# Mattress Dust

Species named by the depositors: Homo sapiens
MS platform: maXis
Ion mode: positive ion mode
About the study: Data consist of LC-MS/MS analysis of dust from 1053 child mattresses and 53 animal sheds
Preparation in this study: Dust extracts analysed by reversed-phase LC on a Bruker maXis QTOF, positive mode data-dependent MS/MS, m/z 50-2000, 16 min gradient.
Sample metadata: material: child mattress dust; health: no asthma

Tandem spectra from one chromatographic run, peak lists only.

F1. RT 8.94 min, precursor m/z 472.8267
    450.7721 -- 30
    399.2653 -- 30
    377.2194 -- 50
    333.1861 -- 41
    289.1599 -- 29
    221.1381 -- 38
    188.1046 -- 35
    177.1117 -- 70
    166.0884 -- 58
    144.0791 -- 100
    134.0911 -- 29
    133.0865 -- 47

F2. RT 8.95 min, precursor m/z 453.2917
    453.2917 -- 100
    450.2932 -- 5
    377.2106 -- 4
    177.1102 -- 10
    162.0305 -- 5
    133.0872 -- 6

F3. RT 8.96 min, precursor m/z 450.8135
    428.2585 -- 78
    385.2500 -- 86
    377.2153 -- 76
    333.1848 -- 100
    233.0686 -- 67
    177.1126 -- 65
    166.0877 -- 73
    144.0782 -- 76
    133.0872 -- 99

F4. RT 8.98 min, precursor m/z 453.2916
    453.2899 -- 100

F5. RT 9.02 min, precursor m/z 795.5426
    795.5435 -- 100
    177.1040 -- 5

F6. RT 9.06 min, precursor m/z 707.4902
    707.4914 -- 100

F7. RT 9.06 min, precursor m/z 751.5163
    751.5161 -- 100
    133.0831 -- 2

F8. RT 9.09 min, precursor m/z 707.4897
    707.4894 -- 100

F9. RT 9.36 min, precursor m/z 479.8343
    283.1701 -- 35
    188.0980 -- 40
    177.1099 -- 63
    166.0936 -- 57
    144.0774 -- 52
    133.0866 -- 100

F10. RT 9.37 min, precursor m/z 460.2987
    460.2972 -- 100
    333.1835 -- 11

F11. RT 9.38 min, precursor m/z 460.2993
    460.3000 -- 100
    457.7876 -- 13
    457.2985 -- 14
    133.0887 -- 10

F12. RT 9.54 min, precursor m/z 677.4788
    677.4804 -- 100
    677.3727 -- 1

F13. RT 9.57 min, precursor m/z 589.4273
    589.4275 -- 100
    589.3585 -- 3

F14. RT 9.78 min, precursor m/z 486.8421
    482.2565 -- 28
    481.2592 -- 35
    437.2355 -- 41
    427.2998 -- 28
    419.2207 -- 27
    377.2145 -- 46
    333.1896 -- 65
    221.1339 -- 32
    188.0994 -- 31
    177.1116 -- 100
    144.0780 -- 84
    133.0844 -- 77

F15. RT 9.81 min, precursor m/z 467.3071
    467.3060 -- 100
    465.3045 -- 6
    437.2272 -- 7
    177.1139 -- 14
    144.0757 -- 6
    133.0876 -- 9

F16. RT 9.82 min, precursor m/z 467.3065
    467.3089 -- 100
    464.7939 -- 5
    377.2018 -- 6
    133.0858 -- 14

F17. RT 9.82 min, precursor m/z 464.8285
    393.2079 -- 51
    177.1088 -- 47
    144.0773 -- 76
    133.0846 -- 100

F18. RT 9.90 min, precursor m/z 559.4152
    559.4156 -- 100

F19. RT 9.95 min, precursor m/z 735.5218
    735.5207 -- 100
    133.0855 -- 4

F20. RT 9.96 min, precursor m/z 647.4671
    647.4686 -- 100
    144.0761 -- 3

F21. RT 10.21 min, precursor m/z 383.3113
    383.3105 -- 100
    368.3925 -- 4
    350.3792 -- 4
    338.3756 -- 6
    214.2496 -- 4

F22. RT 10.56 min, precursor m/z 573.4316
    573.4312 -- 100

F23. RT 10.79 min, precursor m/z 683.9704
    377.2158 -- 34
    221.1382 -- 28
    188.1057 -- 22
    177.1121 -- 100
    166.0915 -- 25
    144.0766 -- 49
    133.0876 -- 72
    102.0715 -- 29

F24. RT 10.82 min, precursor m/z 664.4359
    664.4349 -- 100
    377.2104 -- 9
    177.1139 -- 7
    166.0905 -- 5
    144.0765 -- 8
    133.0845 -- 12

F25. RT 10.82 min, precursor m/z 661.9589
    471.3393 -- 31
    333.1898 -- 35
    221.1396 -- 34
    177.1112 -- 52
    166.0910 -- 52
    146.0995 -- 33
    144.0769 -- 62
    133.0869 -- 100

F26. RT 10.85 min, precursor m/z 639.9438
    221.1369 -- 90
    210.1134 -- 44
    188.1054 -- 50
    177.1117 -- 100
    166.0868 -- 81
    144.0761 -- 51
    133.0860 -- 68

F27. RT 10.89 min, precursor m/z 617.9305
    615.4391 -- 62
    457.3160 -- 61
    377.2116 -- 42
    333.1826 -- 40
    210.1142 -- 38
    177.1102 -- 100
    166.0896 -- 69
    144.0745 -- 95
    133.0858 -- 87

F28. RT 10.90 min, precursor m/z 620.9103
    620.9106 -- 100
    421.2455 -- 8
    377.2160 -- 6
    347.1730 -- 7
    177.1102 -- 12
    166.0885 -- 7
    144.0774 -- 6

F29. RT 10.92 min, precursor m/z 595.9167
    421.2408 -- 29
    375.1975 -- 28
    333.1859 -- 42
    221.1483 -- 31
    210.1144 -- 28
    199.0941 -- 40
    177.1111 -- 100
    166.0896 -- 62
    144.0765 -- 80
    133.0868 -- 68

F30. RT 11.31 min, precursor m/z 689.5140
    689.5135 -- 100
    687.4828 -- 4

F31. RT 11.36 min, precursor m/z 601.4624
    601.4622 -- 100
    321.3249 -- 2

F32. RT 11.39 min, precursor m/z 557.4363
    557.4360 -- 100

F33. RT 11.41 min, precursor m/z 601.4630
    601.4622 -- 100
    321.3217 -- 5
